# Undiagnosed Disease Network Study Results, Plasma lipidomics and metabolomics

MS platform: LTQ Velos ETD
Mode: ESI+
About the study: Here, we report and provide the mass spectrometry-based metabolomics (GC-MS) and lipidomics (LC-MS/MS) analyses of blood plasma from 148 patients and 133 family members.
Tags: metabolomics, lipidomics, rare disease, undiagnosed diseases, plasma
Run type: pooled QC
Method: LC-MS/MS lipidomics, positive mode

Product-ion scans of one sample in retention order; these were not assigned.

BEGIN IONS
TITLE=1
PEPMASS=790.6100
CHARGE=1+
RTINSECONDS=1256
184.088 999
185.061 368
186.063 334
187.057 62
527.491 20
END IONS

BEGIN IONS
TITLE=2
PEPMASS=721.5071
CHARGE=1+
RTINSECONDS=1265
184.036 999
185.162 96
197.145 28
211.212 29
239.284 39
283.234 60
337.231 30
365.378 28
465.226 25
467.366 45
469.482 34
479.441 31
491.450 24
495.420 28
519.293 37
533.400 25
534.795 34
549.416 25
558.448 26
575.746 32
577.248 25
578.433 34
579.618 38
580.535 54
591.424 50
593.310 35
597.650 265
598.600 38
660.675 34
661.282 59
663.421 104
691.787 39
692.781 35
694.602 75
703.530 245
704.630 185
END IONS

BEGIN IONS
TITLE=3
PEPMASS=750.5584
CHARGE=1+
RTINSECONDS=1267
93.070 14
95.086 23
98.984 11
104.145 10
109.101 11
125.000 32
146.982 189
164.009 12
184.074 999
185.077 240
186.078 90
187.062 10
294.316 17
359.262 24
361.274 24
387.290 83
390.780 12
508.397 11
551.320 32
587.558 12
603.548 15
604.539 46
607.398 15
625.516 17
626.522 47
END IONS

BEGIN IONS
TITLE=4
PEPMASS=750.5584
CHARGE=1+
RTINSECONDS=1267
184.056 973
185.043 197
186.091 40
359.331 55
361.273 30
364.249 249
387.190 95
390.304 191
392.283 179
603.566 46
604.615 18
608.593 11
609.567 65
625.556 999
626.551 828
651.610 45
663.449 175
706.527 79
707.676 83
731.599 12
732.551 136
END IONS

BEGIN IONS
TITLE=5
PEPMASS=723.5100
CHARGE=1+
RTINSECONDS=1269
184.130 157
186.131 67
233.255 30
257.320 43
270.309 71
363.361 52
377.238 31
381.052 30
437.388 31
481.239 38
576.627 73
577.446 45
579.337 37
582.549 89
593.332 69
598.671 217
599.601 630
603.577 37
607.251 42
608.572 72
625.582 169
635.586 39
648.593 32
651.431 46
661.670 52
662.674 32
663.610 587
664.537 999
665.507 127
679.696 56
687.633 33
694.180 56
705.041 106
705.695 183
706.674 371
715.069 35
END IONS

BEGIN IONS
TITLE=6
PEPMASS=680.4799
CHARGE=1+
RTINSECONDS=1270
191.214 65
279.347 118
309.319 92
311.315 229
325.337 119
379.284 53
381.272 55
424.472 54
436.340 54
449.382 74
456.029 52
479.349 78
503.463 64
507.434 92
509.445 80
535.574 603
550.615 61
551.467 153
557.651 522
568.389 51
576.238 62
582.572 136
617.223 73
620.452 107
622.508 200
624.401 104
635.539 53
645.430 204
649.889 54
650.995 51
653.676 67
662.490 802
663.546 999
665.097 66
671.958 253
672.847 69
END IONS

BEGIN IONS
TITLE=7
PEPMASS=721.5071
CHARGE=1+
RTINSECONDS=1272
125.000 24
165.165 14
184.074 999
185.077 310
186.078 199
187.081 22
206.233 19
211.877 14
230.956 14
274.008 16
279.015 19
285.964 17
294.927 16
368.936 16
389.711 13
435.405 13
435.445 14
554.867 17
END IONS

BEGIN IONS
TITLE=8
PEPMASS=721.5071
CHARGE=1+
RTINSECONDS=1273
184.067 999
185.197 287
186.160 158
323.185 19
421.414 15
465.392 21
475.430 14
478.477 11
479.483 56
480.465 50
481.567 20
530.440 14
566.585 12
578.589 14
579.510 16
597.720 26
639.443 12
662.958 13
703.649 20
704.929 25
END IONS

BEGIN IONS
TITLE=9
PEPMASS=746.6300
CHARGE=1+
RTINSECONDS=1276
184.050 999
185.071 129
186.071 19
505.401 13
603.596 71
604.634 115
605.566 716
606.315 13
622.712 11
727.596 18
728.670 90
729.581 13
END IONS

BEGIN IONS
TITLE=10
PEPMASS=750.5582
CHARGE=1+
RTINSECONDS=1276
91.054 15
95.086 28
104.108 12
125.000 26
129.053 13
146.982 171
157.100 12
164.008 21
171.118 15
184.074 999
185.077 177
186.078 71
203.179 19
213.954 12
264.314 11
283.265 16
306.883 12
361.274 90
387.291 17
390.278 73
484.962 12
493.429 14
529.097 11
587.535 21
603.534 79
604.540 46
609.527 22
625.510 25
626.523 66
703.646 12
707.498 24
714.714 12
END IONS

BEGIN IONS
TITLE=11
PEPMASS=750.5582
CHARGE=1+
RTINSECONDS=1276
184.064 538
185.014 75
186.128 42
361.358 110
364.359 126
387.454 43
390.330 999
391.118 26
392.338 134
462.508 20
464.535 19
466.343 19
603.696 152
604.701 39
607.688 21
608.775 29
609.622 184
610.736 20
625.661 509
626.632 763
627.584 57
644.895 19
652.775 24
663.603 66
690.255 51
691.700 52
706.569 66
707.606 347
714.890 25
715.612 40
718.826 19
721.563 77
728.499 18
729.319 73
732.669 289
733.558 40
END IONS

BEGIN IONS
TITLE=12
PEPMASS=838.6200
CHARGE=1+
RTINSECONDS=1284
184.056 999
185.071 144
186.041 41
654.738 20
777.832 34
778.679 203
779.631 129
END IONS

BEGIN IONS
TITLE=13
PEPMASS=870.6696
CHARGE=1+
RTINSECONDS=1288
92.041 39
134.963 36
157.804 34
184.074 999
200.067 42
308.056 44
333.287 52
345.304 44
413.321 33
445.939 38
453.951 41
514.293 53
515.305 47
546.690 52
655.730 55
658.474 41
751.511 51
819.558 44
END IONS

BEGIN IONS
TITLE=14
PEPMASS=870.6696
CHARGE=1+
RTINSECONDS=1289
184.058 21
309.311 15
490.467 21
506.440 15
528.414 31
685.719 11
687.736 39
696.807 10
718.361 11
728.034 13
751.521 12
795.844 12
810.047 24
810.912 55
811.711 281
812.725 999
818.716 13
821.884 14
834.745 41
835.694 25
836.823 11
840.699 15
852.059 13
852.954 42
853.974 12
END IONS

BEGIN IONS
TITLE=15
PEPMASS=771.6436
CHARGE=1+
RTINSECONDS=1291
184.079 999
185.031 24
367.207 11
504.363 18
505.447 11
630.646 13
710.632 21
711.629 139
712.596 45
753.678 105
END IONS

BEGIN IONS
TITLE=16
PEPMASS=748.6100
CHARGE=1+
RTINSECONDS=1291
184.067 999
185.034 192
186.044 33
END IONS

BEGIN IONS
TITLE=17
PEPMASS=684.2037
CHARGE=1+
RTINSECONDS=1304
147.066 77
149.045 370
167.056 55
207.033 78
209.012 23
221.085 494
223.064 75
225.044 347
239.095 185
266.285 95
267.000 97
268.976 12
281.052 189
285.010 247
292.300 19
295.103 28
299.062 143
324.987 37
326.964 17
341.019 999
342.998 15
344.977 22
355.071 672
359.029 953
400.986 179
415.038 36
418.996 59
429.089 314
475.005 81
489.057 17
END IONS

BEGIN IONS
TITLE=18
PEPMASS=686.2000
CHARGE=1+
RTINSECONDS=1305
147.066 123
149.045 570
207.033 129
221.085 649
222.085 188
223.080 244
225.044 481
226.043 126
227.040 141
239.096 263
266.286 121
281.052 245
282.052 106
283.049 144
285.010 317
286.011 125
287.007 185
299.062 161
301.060 98
341.019 952
342.019 578
343.017 999
355.071 683
356.072 360
357.069 759
359.029 780
360.030 466
361.027 880
400.986 127
401.984 126
402.984 191
420.994 93
429.090 284
430.091 244
431.088 599
477.005 126
END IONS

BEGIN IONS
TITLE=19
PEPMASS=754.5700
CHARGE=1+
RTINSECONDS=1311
295.361 16
361.294 151
362.293 222
363.357 144
392.317 686
393.315 999
394.288 527
613.624 24
695.714 11
734.769 13
735.611 108
736.615 381
END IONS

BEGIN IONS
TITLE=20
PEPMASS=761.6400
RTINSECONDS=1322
184.095 999
185.088 301
186.094 102
742.792 38
743.769 190
END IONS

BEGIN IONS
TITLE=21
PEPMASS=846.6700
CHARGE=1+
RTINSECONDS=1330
91.932 34
115.001 34
141.129 30
146.982 114
152.875 35
184.074 999
201.116 32
226.790 37
343.959 30
460.759 35
556.789 34
625.004 33
663.567 95
787.556 125
END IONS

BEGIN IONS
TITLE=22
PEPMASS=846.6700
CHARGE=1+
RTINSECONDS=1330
184.159 109
598.547 12
641.654 16
647.517 11
660.710 18
662.128 15
663.589 73
689.671 27
691.124 11
703.897 14
705.886 25
781.714 18
782.701 14
786.787 78
787.647 947
788.707 999
790.934 12
803.712 10
807.807 53
810.667 13
811.595 23
816.589 154
824.942 11
826.987 18
828.721 58
829.724 38
830.889 11
833.759 36
834.743 16
END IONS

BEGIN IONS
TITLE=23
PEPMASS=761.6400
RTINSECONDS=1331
125.000 25
184.074 999
185.077 210
186.078 73
END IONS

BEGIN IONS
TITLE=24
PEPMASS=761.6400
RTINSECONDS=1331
184.064 999
185.051 252
186.056 89
637.632 35
742.664 34
743.697 185
744.583 30
761.633 489
END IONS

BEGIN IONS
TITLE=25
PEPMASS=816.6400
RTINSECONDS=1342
184.023 999
185.007 259
186.117 85
369.276 15
554.479 10
693.643 10
757.639 42
772.778 10
773.516 167
786.878 20
794.861 10
798.843 24
799.734 11
END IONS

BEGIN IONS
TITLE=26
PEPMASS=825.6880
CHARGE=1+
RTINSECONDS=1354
184.066 999
185.018 59
641.585 10
642.595 28
764.696 13
765.643 145
766.628 231
795.581 51
796.409 63
807.757 142
END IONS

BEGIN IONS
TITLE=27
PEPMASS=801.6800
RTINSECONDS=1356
184.082 999
185.086 164
186.190 26
741.729 13
782.806 189
783.807 81
END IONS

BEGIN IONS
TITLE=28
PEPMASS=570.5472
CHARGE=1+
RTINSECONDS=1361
123.089 58
135.172 81
137.115 55
225.188 501
254.304 243
271.331 95
272.319 999
299.257 531
328.355 208
496.568 110
553.429 85
END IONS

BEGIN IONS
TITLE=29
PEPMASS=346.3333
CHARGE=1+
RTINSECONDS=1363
81.089 80
84.078 28
96.125 29
109.062 53
110.142 26
111.148 54
114.151 29
121.090 179
135.129 194
136.141 38
139.173 36
163.198 61
254.291 559
271.286 109
272.333 999
290.337 37
328.348 76
329.206 41
END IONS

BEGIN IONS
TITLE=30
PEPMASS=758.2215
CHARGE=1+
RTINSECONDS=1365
125.000 24
147.066 131
149.045 656
167.056 93
184.074 904
185.077 15
207.033 71
209.012 22
221.085 497
223.064 37
225.044 316
239.096 176
250.255 11
267.000 58
281.052 999
285.010 149
295.103 32
299.063 836
324.986 23
326.967 111
341.019 701
342.999 12
344.978 190
355.071 501
359.030 628
400.986 49
415.038 594
418.997 21
429.090 180
460.953 28
475.005 80
503.110 44
599.599 33
617.604 15
END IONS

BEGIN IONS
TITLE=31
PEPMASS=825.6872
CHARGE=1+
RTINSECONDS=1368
184.021 999
185.004 18
198.168 13
642.593 14
764.775 38
765.677 233
766.655 334
795.970 65
796.822 32
807.735 230
END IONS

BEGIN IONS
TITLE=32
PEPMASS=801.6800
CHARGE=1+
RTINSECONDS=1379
184.083 999
185.016 108
186.098 16
782.716 102
783.736 57
801.686 68
END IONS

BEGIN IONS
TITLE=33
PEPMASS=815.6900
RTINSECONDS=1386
184.073 999
185.069 225
186.046 64
755.526 12
796.830 99
797.788 213
END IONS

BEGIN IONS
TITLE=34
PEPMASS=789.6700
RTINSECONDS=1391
184.100 999
185.033 164
186.007 25
770.750 159
771.727 81
END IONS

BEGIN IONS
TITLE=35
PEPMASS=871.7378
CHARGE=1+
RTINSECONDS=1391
427.056 30
431.424 23
490.374 24
498.516 24
528.782 23
551.464 50
552.592 37
597.708 28
606.430 22
607.766 27
628.531 25
630.554 34
633.482 88
668.786 24
686.728 30
687.605 34
688.621 999
689.745 151
725.180 76
743.036 42
752.675 23
809.369 27
810.111 46
811.560 82
812.740 868
813.782 481
814.783 26
828.142 31
835.820 86
836.654 37
837.794 28
840.571 71
842.850 24
845.130 71
853.490 238
854.747 85
END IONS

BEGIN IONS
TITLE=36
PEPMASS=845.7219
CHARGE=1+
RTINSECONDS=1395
184.161 366
185.070 107
186.061 37
460.425 103
461.454 155
504.868 35
531.025 51
571.514 73
589.556 57
606.429 65
607.463 385
612.799 42
630.936 34
635.527 151
656.659 51
660.709 43
662.593 424
663.663 56
676.521 58
677.470 76
715.425 61
754.274 76
774.355 38
785.611 102
786.747 263
787.646 102
789.609 84
799.814 38
809.848 221
816.361 999
825.841 138
827.073 183
827.840 696
828.709 36
833.236 50
836.552 168
END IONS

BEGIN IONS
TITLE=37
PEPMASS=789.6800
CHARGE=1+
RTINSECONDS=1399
184.111 999
185.088 171
186.078 32
770.794 117
771.784 99
END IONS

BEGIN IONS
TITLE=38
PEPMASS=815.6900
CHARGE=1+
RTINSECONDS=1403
184.069 999
185.048 274
186.033 84
738.402 12
796.829 21
797.739 240
END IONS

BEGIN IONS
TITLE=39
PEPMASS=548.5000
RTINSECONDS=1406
419.424 45
474.503 121
475.389 999
529.633 27
530.693 160
531.438 271
532.432 12
539.966 26
END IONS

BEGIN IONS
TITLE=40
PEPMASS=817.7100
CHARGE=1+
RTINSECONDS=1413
184.092 999
185.066 284
186.041 95
693.547 11
761.598 18
774.032 13
774.741 27
788.679 33
798.731 18
799.811 164
END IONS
